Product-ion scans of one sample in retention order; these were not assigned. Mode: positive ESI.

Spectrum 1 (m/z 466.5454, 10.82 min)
strong (>30%): 436.8059 226.2468 242.2885 303.3450 270.3219 331.9616 130.0871 274.1630 429.3286 301.0927 427.3576 99.0443 308.1506 315.1913 463.3540 464.3456

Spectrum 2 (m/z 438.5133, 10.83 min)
strong (>30%): 287.1955 408.6908 435.3474 365.3479 207.1421 371.1451 270.3148 341.3716 399.1915 249.0567 301.1689 209.1318 186.2171 356.1779 257.8772 268.7400 373.1761 214.2508

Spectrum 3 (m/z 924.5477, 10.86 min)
strong (>30%): 588.2172 587.2105 525.2135 922.0123 543.2169 589.2242 555.1881 544.2280 644.2764
medium (5-30%): 556.1856 526.2147 647.2326 923.0134 646.2254 527.2125 545.2341 791.5619 523.2322 628.2025 821.4171 792.5507 542.2505

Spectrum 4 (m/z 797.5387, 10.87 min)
strong (>30%): 519.2896 793.5395 195.0074
medium (5-30%): 519.3435 794.5458 441.1595 302.1980 616.5336 192.1101 282.0888 394.3358 524.3433 230.1674 537.2915 142.0893 281.0069 207.1008 236.1537 500.1326 501.3885 791.5437 442.1968

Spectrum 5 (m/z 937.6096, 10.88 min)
strong (>30%): 601.2268 602.2328 657.3472 683.3541 775.5144 658.3477 935.5524 219.1402
medium (5-30%): 305.1829 174.9777 798.5232 503.1495 185.0971 267.0200 494.5620 664.4628 173.0979 232.9987 283.0352 600.2314 205.1219 601.5095

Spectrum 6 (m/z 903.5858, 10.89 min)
strong (>30%): 625.2630 565.2391 538.2535 608.2557 570.2293 537.2542 626.2676 539.2653
medium (5-30%): 629.2314 607.2535 503.2459 609.2596 566.2518 900.5388 521.2504 581.2641 901.6317 627.2738 523.2515 886.5630 601.2316 571.2388

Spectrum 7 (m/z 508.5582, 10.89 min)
strong (>30%): 257.2663 461.3211 270.3212 503.9400 226.9538 421.2373 228.1396 505.2409 340.3500 506.5300 460.2164 111.0785 466.3805 351.6550 451.7935 439.1340 465.3624 95.0296 488.2578 506.5614 506.3800 284.2824

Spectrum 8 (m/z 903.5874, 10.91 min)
strong (>30%): 625.2636 538.2547 565.2448 539.2620 521.2534
medium (5-30%): 570.2321 626.2649 629.2253 522.2672 566.2410 581.2753 607.2520 537.2440 503.2353 624.2572 885.5488 494.2564 257.0370 572.2394 837.5327 567.2420 601.2185

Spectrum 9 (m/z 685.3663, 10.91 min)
strong (>30%): 683.3472 429.1037 427.1154
medium (5-30%): 683.4312 667.3256 347.1790 430.1017 419.2258 582.4465 409.0911 409.1330 682.5982 427.3162 650.6278 654.4813 236.1349 415.1082 361.1638 430.3700 650.6938 652.5989 681.9303

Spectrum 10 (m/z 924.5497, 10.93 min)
strong (>30%): 587.2128 525.2131 543.2233 526.2138 588.2180 646.2261 555.1844 544.2237
medium (5-30%): 922.0080 647.2310 589.2159 556.1854 557.1910 545.2281 559.2147 527.2122 561.2224 648.2280 629.2199 560.2192 590.2206 528.2126

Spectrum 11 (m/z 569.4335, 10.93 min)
strong (>30%): 566.4401 530.5261 567.4125 181.0099 91.0581 145.1011 255.2092 247.0507 277.2176 498.1136 362.9258 566.7574 193.0987 172.1123 189.0385 237.1240 147.1194 159.1147 295.1279 517.2373 188.9728 309.2137

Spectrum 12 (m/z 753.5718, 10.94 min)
strong (>30%): 751.5318 499.1541 497.1474 411.2536 247.1289 711.3675 589.4758 259.1208 710.3700 751.4692 236.2545 197.1351 554.9280
medium (5-30%): 137.0999 365.8997 750.5040 217.1181 421.2375 107.0879 387.3010 469.3509 484.3127

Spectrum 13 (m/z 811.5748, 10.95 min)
strong (>30%): 569.3276 373.1099 497.3038 301.0888 583.3472 639.3994 415.1594 471.2138 201.0393 809.5237 682.4146
medium (5-30%): 185.0358 243.0877 385.1840 513.2687 315.1077 443.1862 377.2669 669.5048 793.5251 141.0969 487.2205

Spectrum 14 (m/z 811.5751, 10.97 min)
strong (>30%): 569.3296 301.0882 373.1086 185.0399 497.3095 809.5573 377.2647 316.1064 385.1830 639.4009 302.0910 181.0461 201.0358 423.2707 793.5425 513.2574 429.1694 495.2997 584.3345 251.1275 499.2495 809.5384

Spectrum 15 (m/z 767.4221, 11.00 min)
strong (>30%): 765.3925 765.5439 765.5047 511.1601
medium (5-30%): 467.1318 295.1552 497.1478 467.1643 333.1635 249.1070 513.1627 763.5127 512.1630 499.1461 209.0860 617.7798 331.1468 498.9185 723.3674 492.2068 746.1289 257.0440

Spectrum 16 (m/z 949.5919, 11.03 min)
strong (>30%): 671.2656 583.2511 611.2545 639.2435 615.2375 584.2621 627.2401 609.2048 616.2449 672.2637
medium (5-30%): 621.2264 543.2213 617.2429 535.2382 946.5767 669.2183 612.2531 585.2723 945.6091 947.5159 556.1992 607.2550

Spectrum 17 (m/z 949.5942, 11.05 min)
strong (>30%): 671.2688 583.2524 615.2430 672.2746 584.2545 611.2477 616.2501 621.2264 589.2033 585.2498
medium (5-30%): 643.2035 622.2253 639.2440 653.2496 640.2488 673.2804 629.2180 590.2047 400.1657 571.1931 628.2339 945.5940

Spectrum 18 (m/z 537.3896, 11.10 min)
strong (>30%): 520.5770 448.3108 451.2949 422.7912 240.2355 452.7927 485.8645 535.3213 319.9510 496.9730 290.7884 204.9824 465.3221 318.7844 532.7636 535.3943 175.1543 534.8281 188.0794 217.1329 282.3060 297.0799

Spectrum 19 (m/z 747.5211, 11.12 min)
strong (>30%): 493.2744 495.2890 496.2961 709.3772 494.2747
medium (5-30%): 710.3788 745.4995 745.4155 711.3548 152.1584 109.0990 744.8329 495.1304 272.9945 537.3437 745.8176 181.1170 203.0550 494.5637 745.2094 185.0403 333.2901

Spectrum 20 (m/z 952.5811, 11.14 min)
strong (>30%): 615.2452 671.2705 616.2468 617.2446
medium (5-30%): 672.2756 589.2111 949.5663 621.2358 586.2054 587.2047 639.2452 674.2635 950.5618 545.2092 583.2479 525.2104 640.2497 619.2402 747.4984 629.2236 595.2444 882.4943

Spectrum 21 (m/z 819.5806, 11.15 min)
strong (>30%): 523.3271 748.5043 817.5404 747.4848 815.5125 591.5015 319.2201 537.3148 519.5941 539.3228 198.9753 573.6963 749.5029 244.9346 749.5736 307.2015 341.1440 471.1077 536.4774 699.5105 339.2885 460.3835

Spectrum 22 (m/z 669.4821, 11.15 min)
strong (>30%): 667.3918 667.4941 665.4593 227.1443 661.5275 667.4387 667.0037 175.1359 272.1931 387.2465 599.3793 158.9643 391.1530 300.0339 320.8666 226.9521 667.9772 291.2299 312.2801 283.2566 443.3191 476.3055

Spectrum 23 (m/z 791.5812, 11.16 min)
strong (>30%): 523.3112 506.2441 539.3227 497.3089 509.2949 161.0587 510.1652 226.9511 461.3961 787.5677 199.1634 789.5662 198.9725 175.1675 127.0412 744.5910 512.1698 365.2645 135.1219 415.2226 239.2342 313.2741

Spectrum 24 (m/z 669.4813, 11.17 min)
strong (>30%): 667.4466 362.9299 667.3943 667.4962 214.1522 135.0571 590.2644 412.3607 665.5263 243.1782 291.1927 384.3736 604.2617 647.4201 667.7769 283.2549 384.3463 539.3670 174.1576 599.4429 379.1747 596.3966

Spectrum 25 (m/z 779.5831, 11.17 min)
strong (>30%): 777.5449 497.3021
medium (5-30%): 498.3026 239.2343 775.8723 605.4413 495.3054 776.5192 188.0714 494.5629 495.2949 241.0601 171.0932 477.2182 326.0782 573.3057 371.3219 163.0755 762.6179 369.1469 677.5062 125.1304

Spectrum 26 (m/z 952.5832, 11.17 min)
strong (>30%): 615.2424 616.2510 671.2712 617.2453
medium (5-30%): 949.5630 950.5668 586.2043 672.2697 545.2109 674.2574 894.5471 621.2308 618.2551 641.2706 675.2490 551.2551 525.2089 601.2225 589.2056 882.5005 573.2533 577.2361

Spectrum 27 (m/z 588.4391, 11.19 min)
strong (>30%): 310.1251 264.0819 585.4534
medium (5-30%): 586.4546 586.4133 585.5268 265.0828 309.1214 308.1035 311.1253 263.1322 536.3113 388.8598 283.1694 454.9679 238.1089 324.3324 585.7312 267.1700 107.0530 245.1277 266.0884

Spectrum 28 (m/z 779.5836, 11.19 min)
strong (>30%): 777.5493 498.3085
medium (5-30%): 495.2836 313.2814 762.6247 195.0042 523.3270 775.8717 136.0859 121.1006 237.1058 605.4507 770.4377 177.0902 441.2682 535.2748 709.4990 267.9773 478.3315 327.1570 777.1250 777.8020

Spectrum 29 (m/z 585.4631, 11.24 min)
strong (>30%): 582.4058 582.9094 337.2582 583.4784 529.3999 130.1756 583.4324 469.4282 273.2542 445.8823 571.4705 161.0938 503.4084 559.6774 184.0804 213.0030 373.3295 504.3465 175.0777 457.3816 582.3549 308.0877

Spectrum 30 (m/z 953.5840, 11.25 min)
strong (>30%): 615.2425 616.2469
medium (5-30%): 675.2579 621.2271 674.2659 951.5674 639.2399 950.5847 617.2257 618.2523 586.2087 555.1744 583.2576 525.2216 643.1972 821.5682 642.2490 951.6127 641.2549 949.5474 672.2985 676.2728

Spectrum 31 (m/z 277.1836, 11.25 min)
strong (>30%): 219.1372 186.1165 275.1161 152.0602 231.1342 217.1180 275.1584 159.9617 263.2352

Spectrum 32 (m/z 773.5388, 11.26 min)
strong (>30%): 493.2752 521.3071 495.2899 519.2885 494.2776
medium (5-30%): 771.5683 520.2910 496.2898 771.4795 203.0535 499.3217 522.3098 769.4030 592.5051 185.0394 591.4897 309.2443 612.4613 497.3059 313.2715 770.4109 498.9016

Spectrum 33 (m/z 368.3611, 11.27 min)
strong (>30%): 282.3134 326.3409 283.3186
medium (5-30%): 366.1460 308.3263 309.3298 327.3387 360.6800 301.1711 307.2220 254.1292 285.3029 306.1346 242.8054 328.3547 366.2612 366.3716 366.1774 312.3272

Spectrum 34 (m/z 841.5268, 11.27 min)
strong (>30%): 773.5172
medium (5-30%): 774.5221 493.2718 839.4835 795.5000 775.5220 777.5607 566.8950 756.5515 837.5709 541.2403 839.5489 838.5770 207.0245 259.0872 583.2502 778.5667 362.9741 329.0310 565.3461 611.4486 779.5534

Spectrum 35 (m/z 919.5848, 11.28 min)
strong (>30%): 537.2484 419.2425 604.2605 587.2094 583.2444 543.2161 544.2269 504.2500 646.2252 519.2693 562.2628 588.2259 578.2915 525.2096 917.6451 789.9951 652.2828 506.2856 563.2641 591.2598 477.2129 226.9448

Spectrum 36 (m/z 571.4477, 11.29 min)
strong (>30%): 317.2124 569.4996 569.3042 385.3104 371.1223 133.1052 569.5892 336.2508 555.3316 313.2691 371.8204 336.9372 291.1042 411.3306 528.5034 531.3683 175.1175 211.1282 251.1750 565.4131 119.0855 453.3775

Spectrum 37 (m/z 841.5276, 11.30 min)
strong (>30%): 773.5141 774.5191
medium (5-30%): 519.2847 583.2491 756.5466 562.1838 777.5584 560.2589 259.8465 839.5583 495.2761 775.5368 541.2263 260.1738 838.0699 305.0913 838.5790 839.4918
weak (<5%): 541.2726 839.8223 259.0771 295.1691

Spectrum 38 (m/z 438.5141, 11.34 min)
strong (>30%): 371.1599 246.9472 393.1306 406.2077
medium (5-30%): 214.2496 293.3524 363.2166 215.2510 223.1204 398.9366 159.1848 406.7253 263.2770 295.1241 151.1461 186.2250 354.4181 394.9794 320.3030 373.4063 187.1142 322.0470

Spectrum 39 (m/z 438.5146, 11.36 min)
strong (>30%): 135.1193 185.8885 241.2759 183.1150 436.3947 435.3221 175.0356 204.0913 263.2448 198.1281 237.1268 358.1370 436.2402 363.0233 215.2511 434.2473 286.2954 332.3387 371.1516
medium (5-30%): 181.0561

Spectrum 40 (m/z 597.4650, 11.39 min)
strong (>30%): 595.3715 317.2075 226.9489 492.5517 594.5156
medium (5-30%): 296.3362 595.5037 538.6091 445.3201 490.0191 131.0925 487.4453 548.4172 555.3876 594.4759 186.8860 560.8701 254.2783 595.3131 340.3542 227.2030 237.2652

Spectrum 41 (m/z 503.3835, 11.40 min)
strong (>30%): 225.0721
medium (5-30%): 501.3501 395.2255 252.8717 373.2071 457.2773 501.3069 206.9304 501.5209 464.9811 500.9831 226.0784 263.1258 437.2433 198.1313 501.4275 500.3640 227.0780

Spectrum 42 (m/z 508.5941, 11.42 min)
strong (>30%): 506.5648 437.2482 443.4036 490.4693 371.1592 505.4214 177.1383 256.3015 372.1819 318.8029 381.4184 492.5430 224.2314 228.2305 253.1411 506.4196 226.9551 469.3262 415.2760 441.2982 469.3737 256.2640

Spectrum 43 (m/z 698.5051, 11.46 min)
strong (>30%): 226.9507 695.5560 667.4462 375.1967 175.1119 583.4556 474.1137 543.4592 640.3940 419.1484 683.3759 417.2031 430.9062 695.7463 696.6473 468.2990 620.4920 626.8436 642.5766 695.0213 283.1120 311.2991

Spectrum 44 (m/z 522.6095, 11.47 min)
strong (>30%): 385.1729 270.2413 520.5707 337.7883 520.4294 519.4821 459.3840 242.0709 141.0708 241.0718 326.2967 252.8724 452.9488 184.8840 387.3437 410.4867 474.9981 256.2559 324.3511 519.5651 269.3076 519.8244

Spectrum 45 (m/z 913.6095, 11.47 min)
strong (>30%): 659.3573 658.3449 910.6669 657.3397 836.5300 911.5775 909.6415 910.5172 751.5215 660.3606 205.0477 631.3310 910.3639 911.6657 553.2503 848.4705 494.5706 623.2513 397.2530 751.2785 336.9146 578.2229

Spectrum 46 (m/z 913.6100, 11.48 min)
strong (>30%): 659.3740 910.6529 657.3630 751.5311 226.9477 909.6478 911.9321 423.2287 635.1322 449.2884 177.1032 298.1920 603.2287 414.2492 566.8824 660.3906 911.5289 639.2172 775.5602 320.8625 460.2419 777.5444

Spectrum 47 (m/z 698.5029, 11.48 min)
strong (>30%): 696.5862 695.5490 226.9520 317.2013 666.2233 388.2805 317.1754 399.3184 413.1037 187.1469 629.5173 696.0059 687.9932 348.1037 119.0853 617.8726 353.1792 362.9252 158.9640 315.0888 264.2694 268.1268

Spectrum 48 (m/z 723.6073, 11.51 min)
strong (>30%): 685.4329 721.4888 719.8205 721.5645 557.3568 312.2303
medium (5-30%): 245.1478 239.9978 686.4244 651.4302 353.2614 194.0926 720.8286 310.2307 244.1375 335.1782 147.1192 72.8827 343.2860 367.1566 380.8071 186.0486

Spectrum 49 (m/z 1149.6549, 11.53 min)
strong (>30%): 1147.6274
medium (5-30%): 1145.6155 226.9489 249.1507 220.1814 263.1577 1147.7638 699.3577 761.5059 475.2065 383.2655 755.4028 500.8843 1146.6226 187.1524 929.6137 492.9258 998.0980 131.0877 392.2159 509.2748 604.4709

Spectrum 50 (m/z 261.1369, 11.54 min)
strong (>30%): 243.1684 259.1152 180.9884 188.9857

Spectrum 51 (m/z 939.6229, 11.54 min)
strong (>30%): 601.2244 602.2271 555.1835 603.2271 686.3729 937.5908 631.2171 657.3458
medium (5-30%): 663.2339 226.9577 604.2239 658.2785 641.2542 568.3406 936.5378 135.1008 935.6389 643.2560 777.5392 586.2408 212.1528 331.0231

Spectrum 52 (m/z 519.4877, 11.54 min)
strong (>30%): 517.3686 238.1024 517.4216 516.8342 481.2995 270.3184 277.1831 460.2121 312.3218 271.3160 345.2024 517.2098 239.0892
medium (5-30%): 284.2786 433.3438 452.2081 502.3998 430.9195 516.4227

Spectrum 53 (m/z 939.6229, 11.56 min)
strong (>30%): 601.2306 657.3537 226.9514 555.1747 227.9501 586.2036 602.2297
medium (5-30%): 936.5604 158.9679 805.5643 603.2333 937.5905 604.2336 659.3483 686.3809 805.6241 235.0963 587.2311 613.2852 896.6710 523.3207 641.2708

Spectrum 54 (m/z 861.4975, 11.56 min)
strong (>30%): 583.2493 859.5362 605.2297 584.2504 226.9459 199.1518 794.6245 603.4044 552.2676
medium (5-30%): 858.5279 357.2411 283.2660 513.1848 610.2579 169.9882 565.3315 778.4112 495.5668 158.9664 596.8909 586.2277 581.2176

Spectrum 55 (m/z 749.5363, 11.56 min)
strong (>30%): 746.8452 747.8477 709.3754
medium (5-30%): 497.3061 710.3770 711.3722 217.1179 747.4909 745.8378 315.2653 425.2329 435.2638 563.3601 121.1003 338.9926 498.9217 192.0711 224.1620 746.9916 239.2399 350.7820 705.5773

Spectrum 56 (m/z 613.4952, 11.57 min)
strong (>30%): 611.4182 611.9219 331.2262 611.4792 282.3189 309.2203 291.1987 611.8666 611.3386 139.1134 228.8132 316.1473 208.1111 173.1344
medium (5-30%): 179.1776 303.7851 530.1294 611.5479 231.0977 258.0750 343.2332 521.5772

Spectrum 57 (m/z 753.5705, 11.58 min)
strong (>30%): 497.3088 751.5381 749.5200 750.5251 709.3826 245.1562 498.3170 710.3879 711.3781
medium (5-30%): 750.6456 685.4388 712.3939 346.2057 337.2770 751.4131 619.4327 751.3631 151.1122 106.0895 314.2914 343.1280 304.1639

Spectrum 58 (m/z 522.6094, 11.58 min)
strong (>30%): 519.4738 520.4727 520.5815 270.2814 520.4017 251.8883 389.8080 440.8168 325.1479 294.7077 453.1699 282.3153 352.6825 490.3054 501.4820 519.8344
medium (5-30%): 258.1362 212.2372 370.4019 239.2680 469.2305 242.2107

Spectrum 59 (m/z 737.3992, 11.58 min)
strong (>30%): 735.3796 479.1439 481.1356
medium (5-30%): 458.2040 482.1376 665.4501 219.0986 735.5448 383.2738 692.5292 311.2540 344.7187 735.4803 734.5077 353.2209 466.1404 330.2093 339.1362 721.3520 658.4700 262.2516 387.2528

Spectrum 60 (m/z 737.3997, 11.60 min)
strong (>30%): 735.3780 479.1347 735.4824
medium (5-30%): 735.5497 481.1346 226.9456 494.5597 734.4554 277.1327 733.5463 327.1819 521.2552 457.1583 353.2430 430.9064 355.0445 458.1618 482.1451 351.1702 562.5056 387.2540 673.6182

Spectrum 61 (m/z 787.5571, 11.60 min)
strong (>30%): 509.3118 785.6489 519.2925 510.2998 498.3064 724.4885 226.9466 650.4204 573.5480 785.5557 351.3194 718.4214 786.0495 185.0376 785.6972 241.0690 709.6417 178.9249
medium (5-30%): 207.1020 347.1725 533.1815 697.1538

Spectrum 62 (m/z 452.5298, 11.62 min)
strong (>30%): 258.2863 326.8076 385.2935 158.9666 187.0417 239.2494 372.1694 418.1553 450.3946 209.1663 381.2231 449.2508 371.1611 383.8309 410.2452 366.1433 450.2375 437.4260 216.9308 449.3629

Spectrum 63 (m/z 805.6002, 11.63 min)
strong (>30%): 523.3179
medium (5-30%): 803.5620 526.2022 339.2863 802.4974 367.0499 715.5433 802.6918 802.5385 123.0419 802.6145 739.3880 525.3384 340.3108 772.5205 478.1987 430.8969 265.1371 193.0848 524.3363 746.3448 330.2414

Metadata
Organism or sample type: Cyanobacteria
Acquired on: maXis
Preparation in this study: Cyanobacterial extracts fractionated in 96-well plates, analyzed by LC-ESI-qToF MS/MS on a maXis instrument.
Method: LC-ESI-qToF MS/MS, maXis
Title: Cyanobacteria
Accession: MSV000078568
